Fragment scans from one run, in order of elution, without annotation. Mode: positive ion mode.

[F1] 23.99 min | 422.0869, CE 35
strong (>30%): 353.9499 404.0827 381.2451
medium (5-30%): 367.8822 301.7078 262.9070 292.2243 358.3536 282.1195 329.3853

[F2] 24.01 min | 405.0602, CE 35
strong (>30%): 325.2097 162.0135 324.3821 361.3131
medium (5-30%): 351.0768 386.2674 232.9616 299.0093 199.1754 396.4087

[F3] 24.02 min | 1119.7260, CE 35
strong (>30%): 1101.2432 548.2156 1069.1536 779.6469 998.2922 589.3940
medium (5-30%): 551.5161 473.2083 795.3887 960.3236

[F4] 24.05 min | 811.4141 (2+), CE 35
strong (>30%): 737.0607 680.1947 736.2831
medium (5-30%): 788.2265 666.2356 1164.5752 1165.5605 722.9974 681.0305 727.7581

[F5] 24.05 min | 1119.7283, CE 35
strong (>30%): 1076.4008 1020.3491 634.7869 1017.0071
medium (5-30%): 828.3042 864.0736 1030.1758 654.1334 844.6024 1089.4753

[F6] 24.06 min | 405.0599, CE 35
strong (>30%): 324.7967 362.1051 387.2213 369.0473 340.7825 130.0851 292.8328 239.0604 360.9131 330.0429

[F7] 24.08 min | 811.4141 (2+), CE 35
strong (>30%): 736.6826 680.6326
medium (5-30%): 679.9042 737.5111 788.2776 1164.5131 1165.5023 666.2006 723.1818 789.0585

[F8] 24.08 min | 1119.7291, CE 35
strong (>30%): 1098.7368 1006.7744 1069.0654
medium (5-30%): 756.2480 964.3116 957.3586 1074.0338 1022.6711 670.3566 777.6346

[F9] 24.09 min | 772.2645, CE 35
strong (>30%): 530.9484 369.0274
medium (5-30%): 351.0552
weak (<5%): 291.1316

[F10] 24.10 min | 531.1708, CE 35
strong (>30%): 207.0807 369.1463 351.0558
medium (5-30%): 175.1007
weak (<5%): 291.1028 225.1623

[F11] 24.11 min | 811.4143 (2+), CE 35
strong (>30%): 736.9760 680.1954 736.2948
medium (5-30%): 788.5656 722.6766 1164.5338 1165.5579 666.2236 680.8972 1222.6956

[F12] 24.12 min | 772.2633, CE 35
strong (>30%): 530.9233 368.9775
medium (5-30%): 351.0375

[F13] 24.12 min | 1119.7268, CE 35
strong (>30%): 989.6299 857.1664 807.9191 1083.0706 746.5515 946.8878 932.5375 1027.3710
medium (5-30%): 691.4180 793.9875

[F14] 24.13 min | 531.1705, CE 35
strong (>30%): 207.0898 369.0511
medium (5-30%): 350.9796 175.0410
weak (<5%): 225.2203 290.9458 261.0073 409.2152 512.8203 333.1288

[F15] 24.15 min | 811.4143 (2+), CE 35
strong (>30%): 736.6107 680.1046
medium (5-30%): 737.5026 1164.5568 788.1413 722.6677 680.9893 1165.5481 793.4959 666.5182

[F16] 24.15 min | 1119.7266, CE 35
strong (>30%): 981.7650 1075.5552 817.7299 1057.3279 895.3939 1055.4968 1101.3407 1087.1027 887.7721 795.1384

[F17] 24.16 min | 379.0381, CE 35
strong (>30%): 311.0031 310.0006

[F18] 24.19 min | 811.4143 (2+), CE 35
strong (>30%): 736.9997 680.1656 736.2975
medium (5-30%): 788.1204 1164.5707 1165.5939 666.1346 723.1927 793.6838 722.4998

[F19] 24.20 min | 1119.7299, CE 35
strong (>30%): 1101.5555 1055.2694 988.5629 1029.9043 605.8439 741.7350
medium (5-30%): 548.1105 521.2842 556.7311 1083.2095

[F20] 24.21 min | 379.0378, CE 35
strong (>30%): 310.9747 310.0019

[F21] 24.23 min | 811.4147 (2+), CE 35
strong (>30%): 736.7430 680.4694 737.4697
medium (5-30%): 788.4942 1165.5283 666.2419 679.7753 723.0377 1164.5192 793.3165

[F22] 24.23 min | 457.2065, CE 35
strong (>30%): 439.0244 191.2214
medium (5-30%): 420.8960 209.0556 438.3870 133.0853
weak (<5%): 403.1361 317.3167 335.2413 137.1731

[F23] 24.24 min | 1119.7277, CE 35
strong (>30%): 1101.6489 1054.9012 949.9504 1032.9995 869.9062 990.0527 1059.5612 336.1777
medium (5-30%): 684.0883

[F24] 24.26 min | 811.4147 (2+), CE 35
strong (>30%): 736.6453 680.1066
medium (5-30%): 788.1596 1164.5804 666.1409 737.5038 1165.5596 681.0452 793.2319 723.0396

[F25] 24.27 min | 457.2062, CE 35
strong (>30%): 438.9936 191.1799
medium (5-30%): 421.1419 208.9730
weak (<5%): 403.0020 335.1896 137.1283 440.9196 173.2086 231.0390

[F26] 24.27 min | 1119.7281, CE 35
strong (>30%): 1078.6864 1055.6298 649.6471 568.2197 909.2946 921.1351 957.5637
medium (5-30%): 774.8197 1101.4166 1095.9119

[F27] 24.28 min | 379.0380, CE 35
strong (>30%): 310.9887
medium (5-30%): 310.0199

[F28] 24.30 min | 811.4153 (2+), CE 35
strong (>30%): 736.6214 680.1248
medium (5-30%): 737.4586 1164.6118 788.5733 666.1078 1165.6146 680.9439 722.6724 1065.4219

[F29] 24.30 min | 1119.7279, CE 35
strong (>30%): 763.5214 943.1188 1055.2548 317.2455 1078.4718 989.9309 1057.5404 1003.3513 809.5101 578.0107

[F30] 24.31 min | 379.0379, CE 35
strong (>30%): 310.9602 309.9781

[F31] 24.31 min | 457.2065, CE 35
strong (>30%): 439.0268
medium (5-30%): 209.0049 421.0655 438.2966 420.3982
weak (<5%): 440.8788 163.0234 397.2436 411.1333 359.3298

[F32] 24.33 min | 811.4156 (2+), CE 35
strong (>30%): 736.7371 680.1922
medium (5-30%): 737.5648 788.2419 681.0027 1165.5476 722.6655 666.5013 1164.5986 788.9872

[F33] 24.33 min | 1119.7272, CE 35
strong (>30%): 1102.3545 957.4442 1055.1245 1075.6035 1091.8624 742.7451 933.6871
medium (5-30%): 445.3010 910.3918 895.3134

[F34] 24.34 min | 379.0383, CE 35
strong (>30%): 311.0398 309.9957

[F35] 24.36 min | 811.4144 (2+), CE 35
strong (>30%): 736.6911 680.1940
medium (5-30%): 737.4481 788.5229 1165.5284 681.0183 722.7311 1164.4894 666.3683 1222.5642

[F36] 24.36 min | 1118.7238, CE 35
strong (>30%): 1036.3381 919.6764 938.3387 726.2753 739.1835 1029.2209 648.2473 1081.9436 609.4685
medium (5-30%): 709.0906

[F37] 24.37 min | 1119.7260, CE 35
strong (>30%): 1075.7085 830.3076 1087.6846 828.4609 1045.2251 776.0352 811.0847 359.7241
medium (5-30%): 795.4283 696.4935

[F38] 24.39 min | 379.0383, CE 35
strong (>30%): 310.9520 310.0503

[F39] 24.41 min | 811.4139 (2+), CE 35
strong (>30%): 736.8339 680.4804
medium (5-30%): 1165.5371 788.2918 679.7471 722.7826 666.4417 1164.5553 793.8988 1222.5830

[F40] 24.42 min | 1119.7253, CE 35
strong (>30%): 795.3160 1101.2776 733.8910 1022.5320 776.9505 1055.2422
medium (5-30%): 915.3079 864.4967 909.3733 748.2692

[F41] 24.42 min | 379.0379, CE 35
strong (>30%): 310.9690 309.9906

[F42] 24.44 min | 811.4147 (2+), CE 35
strong (>30%): 736.6301 680.4564
medium (5-30%): 679.8497 737.4786 788.5385 722.7193 1164.5526 666.1109 1165.5515 787.8554

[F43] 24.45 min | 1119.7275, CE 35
strong (>30%): 1101.3621 1075.3562 933.2183 400.3703
medium (5-30%): 1055.2389 621.8713 873.2899 957.4108 1086.8020 373.3711

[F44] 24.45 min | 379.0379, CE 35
strong (>30%): 310.9737
medium (5-30%): 310.0060

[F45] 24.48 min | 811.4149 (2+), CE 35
strong (>30%): 736.5837 680.1068
medium (5-30%): 737.5036 788.5098 666.0958 1165.5601 1164.5814 722.6329 681.0014 787.8202

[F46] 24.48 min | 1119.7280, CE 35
strong (>30%): 956.9683 1082.8816 1099.5858 1101.3331 1072.3794 990.3961
medium (5-30%): 957.7195 1053.8044 649.4312

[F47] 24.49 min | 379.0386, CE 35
strong (>30%): 310.9755 309.9818

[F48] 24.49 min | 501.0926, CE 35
strong (>30%): 371.9867
medium (5-30%): 242.9894
weak (<5%): 426.0976 297.0455

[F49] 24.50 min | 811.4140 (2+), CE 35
strong (>30%): 736.7492 680.3323
medium (5-30%): 737.5410 1165.5896 722.8765 788.2700 793.4982 666.1736 788.9490 1222.5460

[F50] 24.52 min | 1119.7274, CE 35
strong (>30%): 1055.1765 1028.6470 693.0291 1016.1782 1101.6345
medium (5-30%): 925.5757 904.7013 750.4055 939.0048 737.7709

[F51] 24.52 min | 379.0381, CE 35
strong (>30%): 310.9916 310.0214

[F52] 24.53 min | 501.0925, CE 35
strong (>30%): 372.0386
medium (5-30%): 243.0873
weak (<5%): 426.0897 296.9826

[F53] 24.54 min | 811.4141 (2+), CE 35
strong (>30%): 736.6818 680.4440
medium (5-30%): 679.8104 737.5361 788.4823 1165.5519 1164.5802 666.1314 722.9678 1065.4541

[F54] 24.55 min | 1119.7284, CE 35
strong (>30%): 1093.6897 1083.4718 1055.2965 1101.4352 1021.4552 782.8096 1073.9963 759.7093 857.4537 601.6478

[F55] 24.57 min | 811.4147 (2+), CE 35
strong (>30%): 736.9774 736.3337 680.5181 679.8076
medium (5-30%): 788.1225 1164.4995 666.1064 722.6524 1165.5518 1222.6016

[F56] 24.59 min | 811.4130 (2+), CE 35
strong (>30%): 737.0245 680.5151 736.3359
medium (5-30%): 679.7476 788.2325 1165.5613 722.6838 1164.5056 666.1931 793.3966

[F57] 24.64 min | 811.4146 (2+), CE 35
strong (>30%): 737.1321 736.3091 680.5574 679.8257
medium (5-30%): 1164.5483 666.1071 788.6204 1165.5225 722.6747 787.8790

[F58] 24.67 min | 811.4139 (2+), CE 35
strong (>30%): 736.6120 680.4531
medium (5-30%): 737.4418 679.7679 788.1453 1164.4946 722.6751 1165.5259 793.5772 666.2045

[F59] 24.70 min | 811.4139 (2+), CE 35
strong (>30%): 737.0010 736.3467 680.4903 679.7570
medium (5-30%): 788.6301 666.0714 1164.4998 722.5782 1165.5752 793.1592

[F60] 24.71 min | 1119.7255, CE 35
strong (>30%): 1101.4224 925.4265
medium (5-30%): 1055.3718 654.6010 980.0623 577.3607 1089.8953 840.2977 792.5438 821.2142

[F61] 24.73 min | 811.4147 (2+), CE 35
strong (>30%): 736.7652 680.1626 737.5942
medium (5-30%): 1165.5333 788.3126 666.5269 680.8584 722.8173 1164.5248 1066.4957

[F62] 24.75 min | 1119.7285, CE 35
strong (>30%): 1083.2401 1101.3170 914.9370 1054.8671
medium (5-30%): 1008.9694 876.4917 846.0688 957.2649 507.3160 467.1895

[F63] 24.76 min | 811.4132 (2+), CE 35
strong (>30%): 736.6381 680.1345
medium (5-30%): 737.5373 788.1174 1164.5221 666.0679 1165.5151 723.1396 681.0630 793.2337

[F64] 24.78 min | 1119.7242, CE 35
strong (>30%): 957.0930 710.4906 681.4410 1036.7947
medium (5-30%): 1098.4579 939.1301 903.6490 973.3872 718.3664 1092.5538

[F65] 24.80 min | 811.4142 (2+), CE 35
strong (>30%): 736.6569 680.1494
medium (5-30%): 737.4756 788.1793 666.5422 680.9744 1164.5372 1165.5488 723.1075 788.9877

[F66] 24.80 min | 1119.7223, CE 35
strong (>30%): 989.9619 1101.2606 1083.4341 524.4990 977.1993 1003.3197 1002.0623 876.3073 1005.8453 1089.6727

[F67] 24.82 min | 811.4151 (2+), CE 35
strong (>30%): 736.6343 680.1229
medium (5-30%): 737.4810 1164.5542 788.1113 1165.5769 722.6743 666.1326 680.9766 793.6437

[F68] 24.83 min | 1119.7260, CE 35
strong (>30%): 1054.3186 962.7174 1101.4216 1068.0164 492.3270
medium (5-30%): 1051.4188 961.7334 795.1510 1041.4819 818.9012

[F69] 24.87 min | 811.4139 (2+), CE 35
strong (>30%): 736.6161 680.0670
medium (5-30%): 737.4407 1164.5205 788.5908 666.1393 1165.5553 722.6362 787.8238 793.2148

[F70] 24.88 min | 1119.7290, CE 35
strong (>30%): 835.1904 1091.9878 1021.1365 1078.8228 738.7753
medium (5-30%): 605.1284 630.5624 1082.8735 1015.4763 1083.6116

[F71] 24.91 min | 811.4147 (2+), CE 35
strong (>30%): 736.7010 680.5008
medium (5-30%): 737.5005 679.8513 666.2034 1165.5012 788.6369 793.6086 1164.4868 788.0324

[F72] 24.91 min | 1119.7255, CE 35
strong (>30%): 1101.4934 615.3435 1069.4752 957.5648 1087.0518 652.1266
medium (5-30%): 1075.5771 918.9480 752.1476 729.2241

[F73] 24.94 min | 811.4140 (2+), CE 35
strong (>30%): 736.6418 680.1990
medium (5-30%): 737.4521 788.1868 1164.5051 1165.5503 722.7289 666.1235 789.0045 681.0262

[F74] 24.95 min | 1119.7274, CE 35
strong (>30%): 957.4739 988.0842 663.2780 709.3962 907.2673
medium (5-30%): 947.5731 876.8121 679.7759 535.3004 637.2515

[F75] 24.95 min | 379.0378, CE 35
strong (>30%): 310.9123 309.9287

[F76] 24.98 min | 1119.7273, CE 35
strong (>30%): 1008.6902 895.4050 977.7056 763.4191 1023.7538 954.0544 867.3794 956.8121 561.5962
medium (5-30%): 780.3614

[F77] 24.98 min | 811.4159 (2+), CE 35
strong (>30%): 736.6285 680.5718
medium (5-30%): 679.8077 737.4411 788.5955 722.6870 666.1353 1164.5039 1165.5438 787.8679

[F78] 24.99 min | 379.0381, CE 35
strong (>30%): 311.0176 309.9657

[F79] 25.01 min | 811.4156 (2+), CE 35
strong (>30%): 736.6208 680.1235
medium (5-30%): 737.4555 1164.4935 666.0656 722.7020 788.5721 681.0197 1165.5208 787.8592

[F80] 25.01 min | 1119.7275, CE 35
strong (>30%): 1101.1327 957.0072 617.1196 914.7065 795.5439 894.5901 535.3758
medium (5-30%): 895.3278 1067.4397 777.3503

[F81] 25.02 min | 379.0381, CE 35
strong (>30%): 310.9254 309.8991

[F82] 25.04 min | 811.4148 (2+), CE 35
strong (>30%): 736.6245
medium (5-30%): 680.5165 679.8508 737.5836 788.1545 1165.5205 1164.5829 665.8268 723.0803 1065.5288

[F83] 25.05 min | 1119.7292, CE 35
strong (>30%): 938.4407 697.3901 956.9788 419.9708 745.4907 1073.2227 915.8088 1015.2268
medium (5-30%): 891.3580 966.4196

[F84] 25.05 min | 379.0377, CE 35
strong (>30%): 310.9370 309.9928

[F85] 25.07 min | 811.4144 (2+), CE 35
strong (>30%): 737.0143 736.3492 680.4744 679.7983
medium (5-30%): 666.0861 1164.4528 788.5426 1165.5753 722.6643 787.7889

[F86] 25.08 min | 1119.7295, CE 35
strong (>30%): 1072.5034 1093.0552 889.1760 768.5854 841.2273 921.1411 971.9779 1091.4830
medium (5-30%): 873.5375 1009.0345

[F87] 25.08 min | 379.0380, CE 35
strong (>30%): 310.9388
medium (5-30%): 309.9176

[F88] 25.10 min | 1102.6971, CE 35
strong (>30%): 665.2705 666.3699 1084.5294
medium (5-30%): 1044.4702 647.2593 648.2814 486.2543 485.3040 608.3719 607.3078

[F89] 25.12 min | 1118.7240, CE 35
strong (>30%): 956.0153 1100.1803 826.7633
medium (5-30%): 765.3645 593.4091 1053.9819 894.6837 507.3470 650.3795 902.5758

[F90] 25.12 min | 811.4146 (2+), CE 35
strong (>30%): 737.1008 736.4071 680.1595
medium (5-30%): 788.5765 666.1974 680.9767 1165.5720 1164.5883 722.7901 793.6764

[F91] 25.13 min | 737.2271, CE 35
strong (>30%): 369.0922
medium (5-30%): 351.1547 207.1815
weak (<5%): 575.0378 291.1877

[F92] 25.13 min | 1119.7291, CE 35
strong (>30%): 957.5869 1101.8967 1087.2539 852.2373
medium (5-30%): 723.6726 880.3314 810.4038 343.9266 741.5713 973.4281

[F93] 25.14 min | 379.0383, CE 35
strong (>30%): 310.9765 310.0650

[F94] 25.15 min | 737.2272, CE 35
strong (>30%): 369.1186
medium (5-30%): 351.0618 207.2052
weak (<5%): 291.1696 575.2765

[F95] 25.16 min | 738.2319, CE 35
strong (>30%): 370.1312 369.0226
medium (5-30%): 207.1694 351.0521 352.0142 208.2189 575.9850
weak (<5%): 720.0439 390.3256 225.1434

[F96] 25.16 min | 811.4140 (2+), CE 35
strong (>30%): 736.6945 680.1722
medium (5-30%): 737.4683 788.3472 722.7928 1164.5896 1165.5898 793.4253 666.1595 680.9680

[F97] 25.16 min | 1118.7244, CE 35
strong (>30%): 826.5940 600.2659 697.2473 1100.1489 962.1582 715.3529 1020.1295
medium (5-30%): 1050.0876 1056.6505 954.4160

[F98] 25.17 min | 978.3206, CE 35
strong (>30%): 960.1851 933.3695 769.8511 369.0159 717.3204 736.4747 635.6823 948.8809 902.3804
medium (5-30%): 536.3917

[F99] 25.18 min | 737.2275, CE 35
strong (>30%): 369.0040
medium (5-30%): 351.1033 207.1055
weak (<5%): 291.1114 574.9282

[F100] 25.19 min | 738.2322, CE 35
strong (>30%): 369.0858 370.1914
medium (5-30%): 351.1934 207.2583 352.1217 208.0950
weak (<5%): 702.0731 422.0582 333.9584 533.8748

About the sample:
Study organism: Brassica oleracea var. capitata
Acquired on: LTQ-FT (Thermo Fisher Scientific)
Sample: cultivar: K7-705; tissue: leaf; organism: Brassica oleracea var. capitata
Dataset: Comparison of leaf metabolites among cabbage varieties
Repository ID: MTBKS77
